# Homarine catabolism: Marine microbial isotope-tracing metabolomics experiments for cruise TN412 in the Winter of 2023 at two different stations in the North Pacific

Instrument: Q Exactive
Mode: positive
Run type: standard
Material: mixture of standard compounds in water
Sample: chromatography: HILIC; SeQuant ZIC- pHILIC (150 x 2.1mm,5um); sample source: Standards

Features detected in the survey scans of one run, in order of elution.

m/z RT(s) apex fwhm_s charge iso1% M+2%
218.081 102 7.6e4 10 - - -
176.128 102 5.3e4 13 - - -
165.068 102 4.3e4 8 - - -
115.095 102 3.6e4 11 - - -
422.181 102 3.4e4 13 - - -
98.061 103 4.4e4 17 - - -
324.202 104 1.5e5 9 - - -
362.181 104 1.3e5 23 - - -
380.191 104 1.1e5 9 - - -
340.175 104 6.3e4 16 - - -
288.144 104 4.0e4 8 - - -
216.123 105 1.3e5 10 - - -
158.081 105 8.9e4 8 - - -
102.128 105 7.8e4 29 - - -
334.186 106 1.1e5 11 - - -
198.185 106 6.0e4 31 - - -
122.097 106 5.2e4 15 - - -
261.160 106 4.5e4 7 - - -
275.139 106 4.3e4 9 - - -
431.086 107 5.6e4 8 - - -
213.093 107 4.5e4 21 - - -
152.047 107 4.3e4 60 - - -
329.280 107 3.9e4 22 - - -
204.095 107 3.9e4 8 - - -
118.123 107 2.8e4 9 - - -
85.065 108 1.3e5 28 - - -
128.107 108 1.3e5 12 - - -
182.221 108 1.0e5 7 - - -
218.110 108 8.3e4 22 - - -
438.260 108 7.5e4 12 - - -
135.102 108 6.9e4 8 - - -
435.182 108 5.2e4 32 - - -
103.087 108 4.1e4 24 - - -
68.050 108 3.7e4 15 - - -
112.175 108 3.5e4 7 - - -
112.050 108 3.1e4 6 - - -
240.171 108 3.1e4 9 - - -
271.115 109 1.5e5 8 - - -
148.097 109 5.7e4 14 - - -
112.421 109 4.3e4 23 - - -
180.102 109 3.4e4 8 - - -
387.144 109 2.9e4 4 - - -
91.042 109 2.7e4 22 - - -
255.084 110 1.5e5 8 - - -
117.102 110 5.8e4 31 - - -
286.180 110 4.3e4 22 - - -
300.093 111 1.0e5 7 - - -
133.032 111 7.8e4 8 - - -
343.005 111 4.1e4 11 - - -
190.144 111 3.5e4 8 - - -
129.055 112 1.5e5 7 - - -
476.144 112 6.1e4 11 - - -
283.067 112 5.7e4 7 - - -
330.121 112 5.5e4 8 - - -
135.148 112 3.9e4 6 - - -
229.107 113 3.8e4 7 - - -
259.118 113 3.5e4 5 - - -
300.202 113 3.3e4 7 - - -
155.107 113 2.8e4 9 - - -
164.136 113 2.6e4 7 - - -
275.113 114 1.4e5 9 - - -
346.063 114 4.2e4 7 - - -
384.359 114 3.0e4 15 - - -
173.081 115 8.4e4 13 - - -
310.186 115 6.8e4 7 - - -
312.229 115 3.4e4 17 - - -
228.232 115 2.9e4 23 - - -
310.926 115 2.4e4 9 - - -
223.097 115 3.5e4 14 - - -
89.071 115 3.2e4 5 - - -
167.154 115 2.8e4 10 - - -
142.123 116 4.7e4 33 - - -
112.421 116 4.5e4 10 - - -
310.061 117 4.0e4 8 - - -
167.107 117 2.6e4 10 - - -
338.181 118 5.7e4 24 - - -
343.296 118 5.2e4 34 - - -
171.138 118 3.7e4 13 - - -
97.077 118 3.0e4 26 - - -
248.095 119 9.8e4 8 - - -
134.081 119 7.8e4 7 - - -
257.100 119 6.5e4 7 - - -
235.093 119 5.0e4 5 - - -
234.918 119 4.6e4 19 - - -
197.117 119 2.9e4 12 - - -
304.248 119 2.7e4 7 - - -
233.112 119 2.4e4 6 - - -
311.103 120 1.5e5 9 - - -
144.928 120 9.0e4 21 - - -
239.149 120 4.9e4 5 - - -
275.091 120 4.0e4 19 - - -
120.972 120 3.9e4 23 - - -
226.180 120 3.9e4 30 - - -
99.092 120 3.3e4 15 - - -
102.055 120 2.9e4 7 - - -
78.956 120 2.7e4 11 - - -
97.065 120 2.5e4 9 - - -
227.225 120 2.3e4 7 - - -
258.157 120 2.2e4 5 - - -
71.050 121 8.6e4 7 - - -
244.191 122 2.8e4 13 - - -
262.144 122 2.7e4 15 - - -
135.102 123 7.8e4 11 - - -
186.944 123 6.8e4 18 - - -
152.128 123 6.0e4 8 - - -
352.072 123 3.0e4 10 - - -
217.089 123 2.9e4 19 - - -
112.049 123 2.8e4 12 - - -
278.123 123 2.8e4 7 - - -
215.128 123 2.7e4 6 - - -
112.051 123 2.5e4 5 - - -
149.014 123 2.5e4 14 - - -
117.091 124 4.2e4 6 - - -
144.102 124 3.9e4 12 - - -
239.149 124 3.3e4 6 - - -
344.207 124 2.9e4 11 - - -
166.086 124 2.5e4 10 - - -
241.068 125 1.2e5 8 - - -
115.123 125 8.6e4 28 - - -
329.222 125 3.9e4 23 - - -
708.511 125 3.2e4 5 - - -
166.975 125 3.1e4 12 - - -
357.967 125 2.7e4 14 - - -
135.067 126 1.5e5 7 - - -
133.050 127 1.5e5 7 - - -
111.081 127 3.1e4 10 - - -
85.077 127 2.9e4 10 - - -
195.069 128 1.3e5 7 - - -
195.123 128 8.7e4 8 - - -
155.064 128 3.8e4 6 - - -
335.978 128 3.0e4 18 - - -
312.229 128 2.9e4 8 - - -
158.154 128 2.8e4 13 - - -
163.076 128 2.5e4 10 - - -
250.165 129 1.2e5 6 - - -
255.084 129 1.1e5 6 - - -
205.107 129 6.2e4 7 - - -
112.421 129 5.0e4 18 - - -
256.166 129 4.5e4 20 - - -
138.092 129 4.2e4 10 - - -
256.059 129 3.1e4 18 - - -
308.170 129 1.1e5 18 - - -
300.026 129 7.6e4 6 - - -
306.191 129 7.5e4 7 - - -
291.155 129 6.3e4 6 - - -
311.074 129 5.6e4 5 - - -
89.060 129 2.2e4 14 - - -
277.128 130 1.2e5 7 - - -
132.102 130 1.1e5 7 - - -
298.028 130 1.0e5 6 - - -
120.066 130 9.2e4 7 - - -
320.134 130 4.3e4 11 - - -
266.160 130 4.2e4 10 - - -
245.102 130 3.6e4 11 - - -
195.088 130 3.5e4 45 - - -
266.007 130 3.2e4 9 - - -
240.171 130 2.6e4 15 - - -
108.081 131 4.3e4 16 - - -
105.055 131 3.6e4 7 - - -
164.136 131 2.5e4 11 - - -
324.217 131 2.3e4 6 - - -
348.165 132 1.4e5 10 - - -
289.092 132 5.5e4 7 - - -
318.028 132 4.4e4 5 - - -
350.181 132 3.8e4 7 - - -
109.102 132 2.8e4 15 - - -
338.056 133 4.2e4 29 - - -
304.248 133 3.5e4 9 - - -
343.202 133 2.9e4 8 - - -
112.076 134 3.7e4 13 - - -
106.053 134 2.7e4 15 - - -
205.190 135 1.5e5 6 - - -
73.011 135 7.9e4 7 - - -
230.248 135 6.8e4 25 - - -
159.059 135 6.3e4 7 - - -
199.039 135 6.3e4 4 - - -
112.025 135 4.0e4 65 - - -
116.017 135 3.9e4 71 - - -
310.061 135 3.5e4 14 - - -
130.086 136 9.2e4 26 - - -
294.155 136 8.7e4 9 - - -
85.065 136 5.6e4 6 - - -
222.113 136 5.4e4 8 - - -
103.087 136 4.9e4 16 - - -
239.195 136 4.5e4 7 - - -
67.042 136 4.4e4 13 - - -
100.024 136 3.5e4 19 - - -
110.061 136 2.3e4 9 - - -
120.081 137 1.3e5 4 - - -
219.086 137 1.3e5 5 - - -
208.097 137 1.3e5 4 - - -
292.175 137 1.3e5 10 - - -
151.097 137 1.2e5 3 - - -
336.165 137 1.0e5 4 - - -
192.991 137 1.0e5 3 - - -
261.121 137 9.3e4 5 - - -
102.055 137 6.6e4 54 - - -
306.155 137 6.6e4 7 - - -
319.078 137 6.3e4 5 - - -
201.076 137 4.2e4 5 - - -
